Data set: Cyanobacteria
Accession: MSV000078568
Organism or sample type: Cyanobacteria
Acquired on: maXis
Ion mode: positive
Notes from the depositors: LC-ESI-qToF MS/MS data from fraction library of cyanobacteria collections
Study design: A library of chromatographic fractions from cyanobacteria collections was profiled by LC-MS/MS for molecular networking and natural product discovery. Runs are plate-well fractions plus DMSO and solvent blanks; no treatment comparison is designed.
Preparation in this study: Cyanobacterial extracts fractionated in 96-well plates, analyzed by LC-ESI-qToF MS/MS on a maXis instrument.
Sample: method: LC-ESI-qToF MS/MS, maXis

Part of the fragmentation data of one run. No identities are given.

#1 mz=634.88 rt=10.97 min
mass	RelativeIntensity
226.95	1.000
362.93	0.807
430.92	0.706
158.97	0.622
498.90	0.328
536.57	0.122
634.51	0.107
431.92	0.081
228.95	0.079
232.13	0.079
503.88	0.074
158.92	0.073
523.60	0.073
566.88	0.071
263.17	0.069
462.85	0.069
226.81	0.066
631.44	0.066

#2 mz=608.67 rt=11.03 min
mass	RelativeIntensity
608.67	1.000
336.93	0.338
226.95	0.336
362.92	0.275
606.39	0.257
606.63	0.243
158.97	0.233
510.56	0.196
430.92	0.154
521.58	0.138
194.13	0.126
235.13	0.125
583.87	0.125
472.91	0.121
200.95	0.117
265.96	0.117
492.55	0.115
263.17	0.113

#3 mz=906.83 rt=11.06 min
mass	RelativeIntensity
226.95	1.000
634.87	0.433
770.85	0.331
362.93	0.299
903.56	0.250
661.30	0.242
430.91	0.233
498.90	0.219
158.97	0.196
566.89	0.171
702.86	0.169
904.57	0.162
575.26	0.157
294.94	0.151
662.30	0.142
636.91	0.105
838.85	0.102
568.88	0.100

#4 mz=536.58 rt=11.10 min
mass	RelativeIntensity
536.58	1.000
284.29	0.154
534.36	0.045
534.56	0.044
298.92	0.040
341.36	0.040
285.29	0.039
356.74	0.038
283.29	0.035
323.13	0.034
533.37	0.034
116.11	0.032
207.10	0.032
536.70	0.032
210.08	0.031
263.12	0.030
270.31	0.030
141.07	0.029

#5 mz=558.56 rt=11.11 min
mass	RelativeIntensity
558.56	1.000
556.54	0.108
420.88	0.088
357.15	0.084
524.34	0.073
226.95	0.069
555.87	0.065
158.96	0.061
558.40	0.059
556.35	0.058
175.92	0.057
522.80	0.057
354.73	0.054
558.81	0.054
352.89	0.053
436.89	0.053
488.48	0.053
558.32	0.053

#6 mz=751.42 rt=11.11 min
mass	RelativeIntensity
709.38	1.000
711.38	0.850
710.38	0.615
712.38	0.279
226.95	0.164
749.50	0.157
189.09	0.133
713.39	0.131
446.88	0.125
362.93	0.124
693.35	0.113
749.13	0.102
653.31	0.101
747.84	0.099
751.64	0.088
748.84	0.085
158.97	0.081
274.88	0.078

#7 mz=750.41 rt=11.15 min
mass	RelativeIntensity
709.38	1.000
711.38	0.619
710.39	0.517
712.39	0.221
693.35	0.062
713.38	0.057
694.36	0.037
746.85	0.035
750.41	0.034
695.35	0.031
158.96	0.022
226.95	0.021
685.45	0.020

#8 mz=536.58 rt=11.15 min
mass	RelativeIntensity
536.58	1.000
284.30	0.116
533.83	0.046
492.55	0.043
533.54	0.040
285.30	0.035
430.92	0.035
533.32	0.033
255.30	0.029
199.01	0.028
227.96	0.022
329.24	0.022
536.70	0.022
238.26	0.021
256.26	0.021
198.96	0.020
268.63	0.020
479.54	0.020

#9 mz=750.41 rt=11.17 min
mass	RelativeIntensity
709.38	1.000
711.38	0.493
710.38	0.418
712.38	0.176
713.38	0.038
693.34	0.037
694.36	0.023
750.41	0.022
695.35	0.021

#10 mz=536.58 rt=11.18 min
mass	RelativeIntensity
536.58	1.000
284.29	0.137
492.55	0.079
256.27	0.074
285.30	0.045
534.56	0.040
197.21	0.038
226.95	0.037
282.32	0.037
536.70	0.035
343.13	0.034
275.54	0.033
254.28	0.027
200.98	0.026
536.51	0.026
430.94	0.025
169.10	0.023
465.94	0.023

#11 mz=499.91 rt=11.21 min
mass	RelativeIntensity
226.95	1.000
158.96	0.195
362.92	0.175
496.57	0.153
294.94	0.147
498.29	0.096
496.80	0.087
497.57	0.076
203.10	0.058
227.95	0.058
430.92	0.058
252.27	0.051
497.31	0.051
497.80	0.046
159.72	0.043
298.18	0.043
452.47	0.043
479.82	0.042

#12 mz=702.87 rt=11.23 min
mass	RelativeIntensity
226.95	1.000
430.91	0.893
345.16	0.638
362.92	0.527
289.10	0.406
158.96	0.384
147.12	0.313
401.22	0.283
566.89	0.271
361.14	0.230
346.16	0.210
498.90	0.166
634.87	0.145
290.10	0.140
402.22	0.113
702.87	0.112
148.12	0.111
379.17	0.109

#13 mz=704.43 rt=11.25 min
mass	RelativeIntensity
226.95	1.000
430.92	0.944
704.42	0.846
345.16	0.541
289.10	0.472
158.96	0.379
498.90	0.283
401.22	0.271
566.89	0.225
362.93	0.208
361.14	0.121
634.87	0.118
346.16	0.103
567.89	0.090
402.23	0.086
147.11	0.085
180.29	0.082
347.17	0.080

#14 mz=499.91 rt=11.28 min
mass	RelativeIntensity
226.95	1.000
362.93	0.267
158.96	0.156
497.57	0.069
496.57	0.058
497.32	0.053
391.01	0.039
228.97	0.036
431.28	0.035
500.24	0.034
418.95	0.033
433.02	0.032
90.98	0.031
244.14	0.031
173.08	0.031
380.26	0.030
227.95	0.029
480.45	0.029

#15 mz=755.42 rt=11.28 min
mass	RelativeIntensity
711.38	1.000
712.38	0.470
710.38	0.357
713.39	0.151
695.35	0.063
696.35	0.043
694.36	0.032
714.39	0.024
709.39	0.022

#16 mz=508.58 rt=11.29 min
mass	RelativeIntensity
508.58	1.000
506.54	0.041
505.52	0.032
506.56	0.030
371.16	0.021
159.97	0.019
508.73	0.019
256.30	0.019
254.15	0.018
447.85	0.016
505.32	0.016
507.01	0.016
362.94	0.015
508.49	0.015
158.97	0.014
216.92	0.014
255.43	0.013
270.32	0.013

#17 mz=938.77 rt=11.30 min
mass	RelativeIntensity
226.95	1.000
566.89	0.243
158.97	0.196
634.88	0.194
294.95	0.178
430.91	0.154
702.87	0.140
362.93	0.132
687.95	0.101
252.96	0.099
431.94	0.099
437.15	0.093
711.15	0.093
404.94	0.091
492.32	0.091
140.86	0.087
509.03	0.087
230.93	0.085

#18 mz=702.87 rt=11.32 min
mass	RelativeIntensity
430.92	1.000
226.95	0.935
345.16	0.484
158.96	0.471
289.10	0.378
566.89	0.368
362.93	0.352
498.90	0.294
147.12	0.209
361.14	0.172
294.94	0.154
346.16	0.134
348.09	0.089
401.23	0.088
147.14	0.084
290.10	0.084
431.92	0.082
404.14	0.080

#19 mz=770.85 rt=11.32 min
mass	RelativeIntensity
226.95	1.000
362.93	0.367
498.90	0.306
158.96	0.258
430.92	0.253
566.89	0.232
702.86	0.219
417.01	0.204
634.88	0.107
567.89	0.094
473.08	0.074
108.09	0.070
109.11	0.068
473.00	0.068
493.04	0.068
573.49	0.067
103.06	0.066
499.90	0.066

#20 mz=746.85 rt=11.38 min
mass	RelativeIntensity
709.38	1.000
710.38	0.334
711.38	0.187
693.35	0.033
694.35	0.027
746.84	0.025
695.35	0.020

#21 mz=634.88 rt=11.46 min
mass	RelativeIntensity
226.95	1.000
362.93	0.920
430.91	0.740
158.96	0.438
498.90	0.256
227.96	0.187
566.88	0.165
159.97	0.118
363.93	0.096
285.16	0.094
634.51	0.094
194.79	0.091
634.73	0.089
81.81	0.085
634.55	0.080
632.43	0.078
157.93	0.074
295.09	0.074

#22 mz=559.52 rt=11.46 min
mass	RelativeIntensity
559.52	1.000
559.38	0.346
420.90	0.107
556.55	0.093
226.95	0.087
216.93	0.084
412.85	0.078
556.37	0.075
354.89	0.073
515.55	0.071
557.44	0.071
158.96	0.070
182.19	0.070
238.26	0.070
150.59	0.066
352.91	0.062
446.90	0.062
362.92	0.053

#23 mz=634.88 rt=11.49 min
mass	RelativeIntensity
226.95	1.000
430.91	0.933
362.93	0.862
158.96	0.281
498.90	0.176
363.93	0.138
294.94	0.130
566.89	0.114
634.88	0.095
431.92	0.081
254.29	0.057
381.28	0.057
536.57	0.056
130.16	0.054
169.08	0.051
634.50	0.045
631.43	0.043
158.32	0.042

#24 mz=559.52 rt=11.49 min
mass	RelativeIntensity
559.52	1.000
559.45	0.231
559.38	0.217
158.96	0.165
502.86	0.145
90.98	0.130
226.95	0.126
516.50	0.106
483.45	0.100
356.01	0.094
304.23	0.092
352.90	0.092
542.55	0.088
353.09	0.086
414.36	0.086
557.57	0.082
559.16	0.080
354.88	0.074

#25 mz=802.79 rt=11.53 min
mass	RelativeIntensity
226.95	1.000
362.92	0.384
158.96	0.318
430.91	0.313
635.89	0.171
498.90	0.147
227.95	0.143
634.88	0.140
566.89	0.123
216.93	0.121
226.86	0.110
432.92	0.110
370.18	0.107
464.92	0.105
520.04	0.103
367.20	0.101
396.99	0.099
422.37	0.094

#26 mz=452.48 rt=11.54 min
mass	RelativeIntensity
452.48	1.000
228.23	0.134
256.27	0.086
257.27	0.077
371.66	0.077
259.03	0.057
200.20	0.056
385.18	0.056
144.14	0.055
381.30	0.055
452.42	0.055
227.96	0.053
284.30	0.052
452.64	0.052
452.30	0.050
228.14	0.048
449.29	0.048
311.32	0.047

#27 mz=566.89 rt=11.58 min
mass	RelativeIntensity
226.95	1.000
362.93	0.783
158.96	0.773
430.91	0.526
294.94	0.266
530.53	0.159
563.88	0.144
565.37	0.139
563.37	0.107
564.85	0.107
159.97	0.097
504.41	0.097
238.97	0.094
520.56	0.092
564.56	0.092
466.53	0.086
529.32	0.084
256.27	0.081

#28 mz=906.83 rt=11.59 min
mass	RelativeIntensity
226.95	1.000
702.87	0.365
770.85	0.179
362.93	0.178
430.91	0.158
566.90	0.154
634.88	0.104
498.90	0.098
452.48	0.074
363.93	0.060
906.77	0.057
110.07	0.053
625.26	0.053
158.97	0.052
273.18	0.050
437.15	0.050
496.93	0.048
242.93	0.047

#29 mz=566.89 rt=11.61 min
mass	RelativeIntensity
226.95	1.000
362.93	0.870
430.92	0.401
158.97	0.362
294.94	0.153
566.62	0.123
228.95	0.115
522.55	0.082
431.92	0.078
363.93	0.072
385.35	0.072
530.55	0.068
535.85	0.067
165.02	0.066
466.53	0.059
564.60	0.057
564.85	0.057
140.96	0.056

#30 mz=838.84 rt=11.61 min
mass	RelativeIntensity
226.95	1.000
158.97	0.386
702.86	0.346
362.93	0.318
430.91	0.295
566.89	0.270
294.94	0.216
634.88	0.206
770.86	0.157
498.91	0.144
227.95	0.124
703.86	0.099
290.61	0.073
228.97	0.069
369.91	0.069
567.89	0.068
838.57	0.067
836.89	0.062
